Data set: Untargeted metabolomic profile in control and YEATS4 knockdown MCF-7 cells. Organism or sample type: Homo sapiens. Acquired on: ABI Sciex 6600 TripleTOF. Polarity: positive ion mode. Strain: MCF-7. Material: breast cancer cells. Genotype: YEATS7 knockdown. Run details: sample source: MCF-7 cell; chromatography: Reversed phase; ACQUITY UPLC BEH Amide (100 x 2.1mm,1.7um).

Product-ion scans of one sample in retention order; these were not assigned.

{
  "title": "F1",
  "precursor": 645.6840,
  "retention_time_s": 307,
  "peakList": [[557.8749, 17.1], [454.7271, 17.1], [452.7214, 100.0], [330.7405, 8.6], [329.8900, 8.6], [323.2917, 8.6], [320.1433, 8.6], [303.9068, 8.6], [298.0868, 8.6], [291.0990, 8.6], [275.7686, 8.6], [264.8196, 8.6], [253.1166, 8.6], [243.7471, 8.6], [237.7961, 8.6], [229.2788, 8.6], [200.1918, 8.6], [194.8002, 8.6], [177.1743, 8.6], [176.8882, 25.7], [142.9654, 8.6], [96.9122, 8.6]]
}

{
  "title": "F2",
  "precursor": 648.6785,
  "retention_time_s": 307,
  "peakList": [[620.9948, 31.5], [592.6263, 78.7], [452.7244, 100.0], [354.8126, 31.5], [326.2296, 15.7], [314.7848, 15.7], [294.9481, 31.5], [284.7961, 15.7], [274.2910, 15.7], [273.9955, 15.7], [264.9843, 15.7], [248.1728, 15.7], [247.0339, 15.7], [213.1161, 15.7], [183.0245, 15.7], [178.8731, 15.7], [176.8844, 47.2], [154.1890, 15.7], [140.0615, 15.7], [135.8344, 15.7], [131.8575, 15.7], [52.0179, 15.7]]
}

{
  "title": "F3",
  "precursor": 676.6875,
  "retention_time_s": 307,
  "peakList": [[578.6281, 7.5], [570.7009, 7.5], [552.6954, 14.9], [510.6960, 7.5], [508.6812, 100.0], [454.7211, 24.1], [452.7094, 58.8], [412.7817, 7.5], [316.7952, 3.7], [289.0740, 3.7], [261.9481, 7.5], [237.8980, 3.7], [218.8619, 3.7], [202.2312, 3.7], [186.9659, 3.7], [181.8893, 3.7], [178.8788, 11.2], [176.8844, 33.1], [171.0439, 3.7], [159.1973, 3.7], [156.1725, 3.7], [148.8832, 3.7]]
}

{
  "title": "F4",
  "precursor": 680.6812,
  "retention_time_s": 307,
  "peakList": [[512.6860, 100.0], [508.6876, 52.3], [454.4904, 17.4], [452.7154, 52.3], [430.3157, 17.4], [425.6986, 17.4], [360.7431, 17.4], [334.4004, 17.4], [279.8303, 17.4], [268.2037, 17.4], [258.1136, 17.4], [253.8080, 17.4], [217.0962, 17.4], [211.2266, 17.4], [201.1056, 17.4], [178.8806, 34.9], [176.8826, 87.2], [163.1258, 17.4], [118.8416, 17.4], [116.8416, 17.4], [107.8725, 17.4], [42.0661, 17.4]]
}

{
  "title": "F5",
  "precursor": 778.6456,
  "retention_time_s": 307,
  "peakList": [[610.6752, 34.7], [592.6297, 100.0], [556.7038, 23.1], [554.6929, 23.1], [512.6638, 23.1], [510.6769, 23.1], [413.5073, 11.6], [396.2975, 11.6], [395.3134, 11.6], [381.9269, 11.6], [371.2283, 11.6], [365.3623, 11.6], [341.7492, 11.6], [321.6740, 11.6], [259.2710, 11.6], [257.7435, 11.6], [251.0259, 11.6], [222.8993, 23.1], [208.9269, 11.6], [178.8712, 11.6], [176.8844, 46.3], [152.1141, 11.6]]
}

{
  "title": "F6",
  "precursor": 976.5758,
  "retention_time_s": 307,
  "peakList": [[903.5819, 36.7], [852.5194, 36.7], [792.5303, 36.7], [790.5731, 36.7], [789.1591, 36.7], [748.5881, 36.7], [746.5555, 73.3], [738.5248, 36.7], [730.5491, 55.0], [729.5466, 55.0], [728.5372, 100.0], [692.6099, 36.7], [656.7443, 36.7], [592.6297, 36.7], [336.8231, 18.3], [292.3376, 18.3], [252.0155, 18.3], [238.1278, 18.3], [222.9014, 18.3], [179.1890, 18.3], [176.8900, 18.3], [164.1254, 18.3]]
}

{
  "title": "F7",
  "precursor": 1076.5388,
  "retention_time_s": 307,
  "peakList": [[848.5315, 50.0], [830.5212, 100.0], [828.5338, 75.0], [826.4963, 50.0], [799.9858, 50.0], [798.5078, 50.0], [786.5556, 75.0], [784.5271, 50.0], [730.5566, 50.0], [642.7769, 50.0], [534.5853, 50.0], [359.3884, 25.0], [300.2722, 25.0], [284.2224, 25.0], [283.0603, 25.0], [277.7442, 50.0], [236.2858, 25.0], [230.8882, 25.0], [229.9666, 25.0], [228.1629, 25.0], [215.2551, 25.0], [194.2396, 25.0]]
}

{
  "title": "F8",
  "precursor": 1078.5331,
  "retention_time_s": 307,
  "peakList": [[832.5232, 50.0], [831.5341, 50.0], [830.5253, 75.0], [828.4893, 50.0], [803.5155, 50.0], [800.5067, 50.0], [786.5280, 100.0], [668.1418, 25.0], [535.7330, 25.0], [505.0837, 25.0], [472.0276, 25.0], [469.7648, 25.0], [456.3829, 25.0], [386.2456, 25.0], [383.1336, 25.0], [364.0204, 25.0], [357.0052, 25.0], [341.9389, 25.0], [249.7672, 25.0], [239.9856, 25.0], [192.0034, 25.0], [59.0059, 50.0]]
}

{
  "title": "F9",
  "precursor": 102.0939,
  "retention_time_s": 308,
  "peakList": [[87.0744, 7.1], [85.8851, 7.1], [72.0426, 7.1], [65.9859, 6.1], [63.0399, 7.1], [61.0342, 7.1], [60.0479, 6.1], [59.0750, 28.4], [58.0661, 100.0], [57.8939, 6.1], [56.0503, 14.2], [55.0531, 6.1], [53.9595, 6.1], [50.0095, 7.1], [48.9311, 6.1], [48.0620, 6.1], [47.0001, 6.1], [44.9562, 6.1], [43.0563, 28.4], [42.0360, 7.1], [41.0397, 14.2], [40.0322, 6.1]]
}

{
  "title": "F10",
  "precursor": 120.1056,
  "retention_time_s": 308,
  "peakList": [[120.1059, 5.1], [102.0945, 95.5], [74.1005, 2.2], [61.0309, 2.2], [60.0827, 12.0], [59.0761, 51.5], [58.0661, 100.0], [45.0599, 2.2], [44.0514, 3.7], [43.0185, 13.0], [42.0351, 2.2]]
}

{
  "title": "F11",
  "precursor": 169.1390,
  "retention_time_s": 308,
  "peakList": [[152.0743, 32.2], [134.0630, 100.0], [124.0889, 12.2], [110.0716, 8.2], [102.0988, 12.2], [96.0660, 56.2], [95.0603, 30.8], [81.0616, 8.2], [80.0727, 4.1], [79.0560, 8.2], [77.0397, 8.2], [74.0993, 4.1], [69.0353, 8.2], [68.0510, 8.2], [67.0438, 4.1], [59.0739, 8.2], [58.0704, 12.2], [57.0723, 8.2], [56.0440, 4.1], [54.0349, 4.1], [53.0375, 4.1], [41.0388, 8.2]]
}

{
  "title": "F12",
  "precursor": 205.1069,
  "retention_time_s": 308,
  "peakList": [[192.1397, 2.5], [159.1299, 2.5], [146.0299, 7.4], [130.0579, 2.5], [124.0967, 2.5], [118.0310, 5.0], [108.0288, 2.5], [100.0248, 100.0], [87.0469, 2.5], [86.0389, 5.0], [85.0303, 15.6], [74.0085, 5.0], [73.0121, 7.4], [71.0394, 2.5], [70.0690, 5.0], [67.0415, 5.0], [60.0817, 58.8], [59.0005, 2.5], [54.0339, 5.0], [46.0654, 2.5], [44.9807, 5.0], [42.0351, 5.0]]
}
